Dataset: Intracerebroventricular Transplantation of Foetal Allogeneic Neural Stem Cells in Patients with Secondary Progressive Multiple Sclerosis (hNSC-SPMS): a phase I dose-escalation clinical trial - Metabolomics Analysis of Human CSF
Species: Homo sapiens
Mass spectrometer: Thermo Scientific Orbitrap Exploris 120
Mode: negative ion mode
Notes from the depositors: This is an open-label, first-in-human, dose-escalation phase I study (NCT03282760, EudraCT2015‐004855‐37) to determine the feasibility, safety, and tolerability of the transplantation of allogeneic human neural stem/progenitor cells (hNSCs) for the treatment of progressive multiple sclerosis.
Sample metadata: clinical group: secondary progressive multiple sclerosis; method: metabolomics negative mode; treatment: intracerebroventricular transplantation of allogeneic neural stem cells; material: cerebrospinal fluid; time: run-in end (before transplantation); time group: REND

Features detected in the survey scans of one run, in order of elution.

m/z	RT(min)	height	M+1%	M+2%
78.9189	2.39	4.9e5	-	-
444.2448	2.39	3.4e5	-	-
669.1749	2.39	2.6e5	-	-
212.0460	2.39	2.5e5	-	-
297.2435	2.39	2.4e5	-	-
74.9902	2.39	1.9e5	-	-
506.0522	2.39	1.9e5	-	-
342.1729	2.39	1.8e5	-	-
405.3045	2.39	1.8e5	-	-
126.9359	2.39	1.3e5	-	-
74.9908	2.40	1.1e6	-	-
99.9257	2.40	6.1e5	-	-
247.0438	2.40	5.0e5	-	-
167.0201	2.40	3.8e5	-	-
118.9183	2.40	3.3e5	-	-
112.9550	2.40	2.5e5	-	-
497.0930	2.40	2.4e5	-	-
275.0543	2.40	2.4e5	-	-
393.1047	2.40	2.1e5	-	-
84.9512	2.40	1.4e5	-	-
412.2736	2.40	1.4e5	-	-
485.2712	2.40	1.2e5	-	-
407.2569	2.41	1.0e6	-	-
126.9050	2.41	7.4e5	-	-
417.2857	2.41	4.3e5	-	-
117.9328	2.41	1.7e5	-	-
503.0654	2.41	1.3e6	27	-
523.1164	2.41	1.2e6	-	-
445.0846	2.41	9.3e5	-	-
228.9661	2.41	9.0e5	-	-
302.0049	2.41	8.7e5	-	-
303.0026	2.41	7.2e5	-	-
581.0310	2.41	7.0e5	-	-
597.0992	2.41	1.6e5	-	-
313.0423	2.42	7.0e5	-	-
92.0216	2.42	2.6e5	-	-
377.2903	2.42	1.3e5	-	-
232.9247	2.42	2.8e5	-	-
613.0757	2.42	1.8e5	-	-
539.0935	2.42	1.2e6	33	-
636.0372	2.42	1.2e6	-	-
581.1039	2.42	1.1e6	38	29
437.0250	2.42	9.5e5	27	-
638.0338	2.42	7.3e5	53	-
525.0769	2.42	5.9e5	-	-
453.0366	2.42	5.6e5	-	-
662.0560	2.42	4.7e5	65	-
495.0489	2.42	4.3e5	-	-
466.0895	2.42	3.8e5	-	-
531.0463	2.42	3.4e5	-	-
305.9637	2.42	3.1e5	-	-
467.0538	2.42	2.9e5	-	-
653.0873	2.42	2.6e5	-	-
629.1252	2.42	2.0e5	-	-
821.1163	2.42	1.9e5	-	-
567.0883	2.42	1.9e5	-	-
716.9955	2.42	1.9e5	-	-
726.1784	2.43	4.8e5	61	-
387.0609	2.43	4.0e5	-	-
135.9710	2.43	2.4e5	-	-
100.9336	2.43	2.0e5	-	-
224.8035	2.43	9.6e4	-	-
126.9647	2.43	6.3e5	-	-
201.9574	2.43	1.6e5	-	-
407.2569	2.44	1.2e6	-	-
92.0216	2.44	1.1e6	-	-
317.0723	2.44	6.7e5	-	-
533.3518	2.44	4.4e5	39	-
583.0289	2.44	3.6e5	-	-
226.0654	2.44	3.2e5	-	-
160.0378	2.44	1.5e5	-	-
340.2031	2.44	1.1e5	-	-
409.2726	2.44	9.7e5	-	-
74.9908	2.44	9.2e5	-	-
298.0508	2.44	8.7e5	-	-
168.0373	2.44	8.3e5	-	-
300.0258	2.44	6.2e5	-	-
432.3048	2.44	5.4e5	-	-
150.0129	2.44	5.2e5	-	-
417.2856	2.44	4.4e5	-	-
661.0251	2.44	3.0e5	-	-
93.0014	2.44	3.0e5	-	-
243.0534	2.44	2.9e5	-	-
655.0684	2.44	2.9e5	-	-
781.0951	2.44	2.7e5	-	-
787.0521	2.44	2.5e5	-	-
469.2829	2.44	2.3e5	-	-
261.9847	2.44	2.0e5	-	-
160.9374	2.44	1.9e5	-	-
179.0349	2.44	1.8e5	-	-
167.0474	2.44	1.7e5	-	-
617.4819	2.44	1.7e5	-	-
774.2051	2.44	1.5e5	-	-
772.1856	2.44	1.4e5	-	-
241.0390	2.45	7.6e5	-	-
316.0573	2.45	3.1e5	-	-
537.1143	2.45	2.7e5	-	-
611.3835	2.45	2.5e5	-	-
359.0840	2.45	1.8e5	-	-
520.3934	2.45	1.5e5	-	-
119.9329	2.45	1.4e5	-	-
817.1576	2.45	1.3e5	-	-
118.0159	2.45	1.0e5	-	-
573.0909	2.45	1.4e6	40	65
599.1145	2.45	1.3e6	-	-
585.0990	2.45	1.2e6	51	-
743.1937	2.45	1.2e6	67	51
745.1184	2.45	8.3e5	51	40
421.3091	2.45	7.6e5	28	44
783.0926	2.45	3.7e5	42	-
167.0200	2.45	2.4e5	-	-
701.5944	2.45	1.9e5	-	-
115.0037	2.45	1.3e5	-	-
523.0621	2.46	1.2e6	40	20
445.0848	2.46	8.7e5	13	-
523.1164	2.46	8.4e5	34	-
302.0051	2.46	7.1e5	-	-
228.9661	2.46	6.9e5	-	-
226.0616	2.46	6.7e5	-	-
136.8917	2.46	5.6e5	-	-
560.0388	2.46	4.1e5	-	-
433.0121	2.46	3.9e5	-	-
581.0312	2.46	3.4e5	-	-
586.0575	2.46	2.4e5	-	-
317.0788	2.46	2.1e5	-	-
598.0815	2.46	1.9e5	-	-
819.1371	2.46	1.5e5	-	-
282.9953	2.46	1.4e5	-	-
226.0285	2.46	1.4e5	-	-
521.1374	2.46	1.4e5	-	-
285.0653	2.46	1.2e5	-	-
588.3416	2.46	1.1e5	-	-
503.0656	2.46	5.3e5	-	-
431.3379	2.46	3.3e5	-	-
859.0908	2.46	2.3e5	-	-
734.0652	2.46	2.0e5	-	-
179.0563	2.46	1.1e5	-	-
529.4658	2.47	9.5e5	-	-
505.0515	2.47	7.1e5	38	-
732.0666	2.47	5.7e5	-	-
441.2628	2.47	2.6e5	-	-
857.0924	2.47	2.5e5	-	-
633.0576	2.47	2.2e5	-	-
954.1228	2.47	9.3e4	-	-
299.2592	2.47	4.5e5	26	-
66.0098	2.47	1.2e5	-	-
731.0668	2.48	7.5e5	-	-
430.1030	2.48	2.2e5	-	-
161.0456	2.48	2.0e5	-	-
860.0910	2.48	1.9e5	67	-
850.4906	2.48	1.0e5	-	-
785.0532	2.48	3.5e5	-	-
888.6239	2.48	2.9e5	-	-
733.0646	2.48	2.9e5	-	-
417.3221	2.48	2.3e5	-	-
236.0963	2.48	2.3e5	-	-
858.0937	2.48	1.6e5	-	-
787.0512	2.48	1.5e5	-	-
793.1676	2.48	7.8e4	-	-
117.0556	2.48	6.5e4	-	-
316.0568	2.49	4.1e5	-	-
317.0546	2.49	3.1e5	-	-
470.2610	2.49	2.8e5	-	-
931.1311	2.49	2.1e5	81	48
353.1998	2.49	1.2e5	-	-
581.0499	2.49	1.1e5	-	-
138.8602	2.49	1.0e5	-	-
168.9894	2.49	9.9e4	-	-
134.0473	2.49	9.5e4	-	-
341.1965	2.49	9.3e4	-	-
735.0630	2.49	8.5e4	-	-
882.0830	2.49	8.0e4	-	-
700.5296	2.49	6.8e4	-	-
155.8742	2.49	6.5e4	-	-
427.0674	2.49	6.6e5	23	-
375.0246	2.49	3.9e5	-	-
371.0658	2.49	3.1e5	-	-
226.0073	2.49	3.0e5	-	-
463.1132	2.49	2.9e5	-	-
583.0834	2.49	2.2e5	-	-
357.0683	2.49	2.1e5	-	-
301.0410	2.49	2.1e5	-	-
467.1234	2.49	1.5e5	-	-
477.1288	2.49	1.3e5	-	-
275.0364	2.49	1.3e5	-	-
599.0602	2.49	1.3e5	-	-
902.5214	2.49	1.0e5	-	-
248.5817	2.49	9.3e4	-	-
84.9512	2.49	9.3e4	-	-
509.0104	2.49	9.0e4	-	-
818.1586	2.49	8.4e4	-	-
611.3289	2.49	8.2e4	-	-
160.9434	2.49	7.9e4	-	-
132.9002	2.49	7.8e4	-	-
146.0347	2.49	7.6e4	-	-
142.0203	2.49	6.8e4	-	-
450.0928	2.50	5.0e5	38	-
166.9937	2.50	2.8e5	-	-
367.2153	2.50	2.7e5	-	-
929.1328	2.50	2.6e5	-	-
